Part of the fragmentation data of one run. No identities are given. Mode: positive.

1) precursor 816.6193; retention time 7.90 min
m/z  Abundance
96.0896  75
115.1115  75
117.0909  75
141.1094  79
160.1039  75
174.8666  89
207.0135  71
207.0621  96
231.1886  75
233.1768  75
361.7349  71
379.2683  71
425.2803  79
472.2980  100
481.1894  71
573.4128  75
601.4310  75
815.0861  75

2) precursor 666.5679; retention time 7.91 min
m/z  Abundance
117.0915  13
133.0864  10
145.1211  100
155.0984  16
173.1543  10
177.1090  10
199.1207  10
217.1804  17
287.1802  9
289.2406  43
296.2155  9
305.8600  10
361.2947  10
390.2928  10
649.5206  12
662.4931  34
663.4950  57
664.4983  20

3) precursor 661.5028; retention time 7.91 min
m/z  Abundance
117.0916  8
133.0863  16
145.1187  8
175.1329  16
186.1262  7
217.1828  9
234.1751  9
313.3103  8
315.3448  6
414.4334  7
417.2612  10
428.4528  7
640.5057  24
641.5143  29
642.5123  9
657.5345  54
658.5413  100
659.5359  20

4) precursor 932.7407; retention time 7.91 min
m/z  Abundance
102.0432  28
121.0980  27
173.1582  42
272.7014  30
307.1618  32
368.3975  27
384.3065  29
386.3960  34
599.5001  50
601.5228  63
645.3347  28
702.6715  28
757.0192  36
881.7616  100
882.7726  34
887.6637  36
928.6312  64
929.6205  53

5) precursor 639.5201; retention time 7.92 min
m/z  Abundance
117.0898  15
127.1472  13
133.0862  100
177.1122  64
205.1495  12
221.1378  41
265.1646  20
269.2831  20
309.1936  18
313.3109  39
314.3124  25
327.2030  14
353.2193  13
357.3345  37
358.3408  14
371.2300  12
415.2541  39
416.2593  18

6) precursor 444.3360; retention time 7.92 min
m/z  Abundance
115.0755  13
115.1117  57
116.1161  16
117.0910  95
159.1380  10
173.1537  91
175.1328  87
176.1352  15
203.1630  11
231.1937  14
233.1741  100
234.1791  15
291.2161  58
309.2256  16
349.2562  36
367.2680  9
407.2996  15
425.3087  9

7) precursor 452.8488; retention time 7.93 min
m/z  Abundance
115.1116  43
117.0909  37
173.1535  100
175.1313  30
185.1328  20
193.1424  11
214.1549  44
231.1948  44
233.1742  41
243.1761  32
269.7166  19
272.1906  12
289.2368  26
291.2147  28
349.2590  13
371.2404  12
405.3214  17
452.8485  57

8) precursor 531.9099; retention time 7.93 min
m/z  Abundance
115.0750  25
117.0932  16
157.1226  100
175.1317  16
206.1388  40
215.1632  43
233.1774  31
235.1572  15
262.2047  30
264.1789  21
291.2207  37
293.1996  15
319.7427  15
331.2433  14
349.2590  20
371.2480  33
529.4055  17
530.2836  22

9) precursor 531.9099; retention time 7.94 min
m/z  Abundance
115.0746  24
117.0905  18
157.1217  100
158.1239  17
175.1334  18
206.1402  26
215.1631  60
233.1760  25
235.1573  30
262.2039  28
264.1807  25
290.7292  29
291.2181  32
331.2459  19
349.2569  22
389.2887  23
529.2748  32
529.4061  32

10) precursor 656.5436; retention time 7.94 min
m/z  Abundance
117.0902  18
133.0844  25
134.0856  8
175.1296  27
177.1093  24
221.1380  21
233.1728  15
265.1651  10
291.2147  9
313.3088  10
357.3318  16
415.2479  11
419.3704  8
569.3250  9
639.4403  9
639.5033  100
640.5061  26
641.5058  14

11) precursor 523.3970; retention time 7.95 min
m/z  Abundance
115.0738  19
117.0910  39
133.0846  16
157.1211  100
159.1391  9
175.1314  52
215.1631  34
233.1747  39
234.1761  14
283.1771  10
291.2148  38
349.2578  16
408.3080  10
425.3126  11
443.3069  10
507.4249  39
508.4301  15
521.3215  10

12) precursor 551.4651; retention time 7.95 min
m/z  Abundance
133.0861  100
134.0882  12
141.1668  12
177.1111  71
195.1206  11
221.1372  49
222.1403  11
225.2593  12
265.1679  12
269.2841  16
283.1744  17
313.3095  54
327.1996  81
328.2042  15
357.3364  34
358.3365  12
471.3691  10
507.4236  15

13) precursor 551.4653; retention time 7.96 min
m/z  Abundance
117.0902  12
125.1325  10
133.0859  100
134.0892  9
177.1122  65
221.1368  35
225.2564  8
239.1485  12
265.1629  8
269.2845  14
283.1740  18
313.3083  32
314.3122  14
327.2006  68
328.2027  12
357.3357  35
463.4016  9
507.4248  8

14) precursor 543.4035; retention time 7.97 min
m/z  Abundance
115.0742  14
157.1221  80
206.1388  25
215.1643  20
235.1613  20
264.1815  21
273.2026  15
290.7230  13
531.8979  94
532.3998  78
532.9011  55
533.3992  13
534.3748  57
534.8770  41
535.3782  15
540.4086  91
540.9118  100
541.4131  46

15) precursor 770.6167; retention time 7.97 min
m/z  Abundance
115.1127  17
117.0886  26
133.0847  38
173.1544  19
177.1116  22
214.1547  19
221.1387  17
233.1745  34
272.2025  26
339.3264  24
612.5877  52
753.5732  100
754.5769  58
755.5842  16
766.6015  25
768.0620  87
768.5690  57
769.0579  40

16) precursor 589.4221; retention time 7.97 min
m/z  Abundance
131.1056  20
147.1015  23
160.9854  19
164.1158  19
181.2009  20
193.1262  24
199.1212  60
221.1390  34
222.1569  39
251.1715  22
265.1584  24
268.1405  20
497.3141  21
513.3835  23
546.3921  20
586.7428  34
587.3912  24
587.4490  100

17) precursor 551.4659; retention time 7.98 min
m/z  Abundance
117.0893  17
133.0856  100
134.0873  11
175.1319  9
177.1106  60
179.1264  9
195.1207  12
221.1366  22
222.1386  9
269.2841  21
283.1760  26
313.3098  41
314.3127  9
327.1998  78
328.2015  17
357.3369  31
507.4229  30
508.4271  17

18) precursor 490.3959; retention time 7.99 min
m/z  Abundance
117.0900  35
173.1532  78
174.1535  24
175.1327  65
204.1531  22
231.1959  27
233.1733  82
269.7220  32
291.2170  28
405.3248  25
481.8715  100
482.3726  77
482.8747  24
484.3458  76
484.8510  55
485.3467  25
487.3885  100
488.3911  22

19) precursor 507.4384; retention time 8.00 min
m/z  Abundance
133.0855  76
173.1526  11
175.0961  10
177.1122  36
178.1116  11
187.1223  10
214.1565  9
221.1379  24
269.2850  10
283.1738  66
284.1825  10
313.3113  18
357.3383  13
419.3693  12
427.3394  100
428.3429  22
463.3964  37
464.4016  14

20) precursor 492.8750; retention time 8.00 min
m/z  Abundance
115.1114  51
117.0899  53
173.1535  72
175.1327  35
214.1539  30
231.1961  24
233.1735  34
243.1752  42
269.7154  19
272.1961  25
298.7390  22
481.8725  100
482.3731  64
482.8752  27
484.3472  83
484.8504  58
490.3851  27
490.8854  27

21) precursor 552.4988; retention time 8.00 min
m/z  Abundance
133.0856  57
146.1241  33
166.1289  33
175.1399  61
213.0262  32
231.1158  32
265.1778  34
284.1826  33
311.1818  32
313.3107  54
389.2938  33
463.4036  40
471.3622  63
472.3671  37
474.9421  36
507.4225  100
508.4286  40
542.4490  36

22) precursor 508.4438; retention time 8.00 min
m/z  Abundance
133.0854  47
134.0891  7
139.1486  7
173.1517  9
177.1117  24
221.1363  7
225.2578  6
239.1470  8
249.1046  6
260.1476  6
283.1741  41
284.1754  7
313.3081  22
427.3395  100
428.3439  18
429.3467  8
463.3991  27
464.3978  13

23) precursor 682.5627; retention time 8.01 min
m/z  Abundance
131.0710  9
133.0847  13
177.1118  15
178.1158  7
205.1438  11
214.1681  7
221.1407  12
222.1376  10
265.1642  10
300.1910  7
339.3238  11
353.2190  12
384.3491  10
415.2513  8
665.5203  100
666.5254  50
667.5338  12
679.4492  8

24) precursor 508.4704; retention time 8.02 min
m/z  Abundance
115.1114  10
117.0915  9
119.0849  12
133.0858  17
173.1518  12
177.1126  25
187.1241  18
187.7843  9
189.0779  10
231.1189  14
232.1189  14
261.1431  10
283.1738  22
313.3155  12
358.7422  12
427.3380  100
428.3463  33
463.3979  14

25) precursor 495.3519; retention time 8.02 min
m/z  Abundance
115.1109  40
116.1131  8
117.0920  13
173.1541  100
174.1548  7
175.1319  8
185.1338  47
214.1551  57
231.1953  38
232.2017  7
233.1750  9
243.1765  19
272.1955  11
289.2368  15
331.2083  9
487.3220  8
492.3337  15
492.8337  9

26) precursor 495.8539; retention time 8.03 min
m/z  Abundance
115.1120  19
117.0901  16
173.1529  45
185.1338  19
214.1551  41
231.1946  15
243.1749  35
272.1968  32
272.6973  10
301.2177  15
301.7220  13
330.2375  9
484.3493  76
484.8505  75
485.3488  26
492.8628  100
493.3623  90
493.8655  30

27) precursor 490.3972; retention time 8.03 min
m/z  Abundance
115.1118  37
117.0903  14
173.1535  54
175.1325  14
214.1552  27
231.1950  17
233.1749  12
243.1762  23
269.7194  15
272.1976  16
298.7405  10
301.2178  10
481.8717  100
482.3737  58
482.8737  14
484.3488  89
484.8507  44
485.3512  14

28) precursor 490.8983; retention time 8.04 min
m/z  Abundance
115.1116  17
117.0910  11
173.1534  60
214.1553  21
231.1949  21
233.1751  13
243.1756  22
269.7191  17
272.1965  14
289.2363  13
298.7404  14
301.2183  17
481.8705  100
482.3727  52
482.8745  22
484.3489  96
484.8495  42
485.3503  18

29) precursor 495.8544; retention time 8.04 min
m/z  Abundance
115.1111  13
116.1145  7
173.1536  41
174.1556  9
185.1334  12
214.1550  28
231.1947  8
243.1762  26
272.1961  16
272.6991  8
301.2182  15
301.7219  8
484.3490  62
484.8506  50
485.3488  20
492.8625  100
493.3635  56
493.8653  26

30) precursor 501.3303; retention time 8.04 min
m/z  Abundance
117.0906  29
189.0075  30
209.0303  49
233.1738  27
247.0488  50
249.0577  37
251.1641  30
305.0895  27
307.1040  47
343.2627  27
362.1318  30
405.1769  30
405.3592  69
422.3823  100
423.1865  39
463.2167  31
492.3356  73
492.8302  28

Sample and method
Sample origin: Homo sapiens
MS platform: maXis
Sample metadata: material: skin swab
Data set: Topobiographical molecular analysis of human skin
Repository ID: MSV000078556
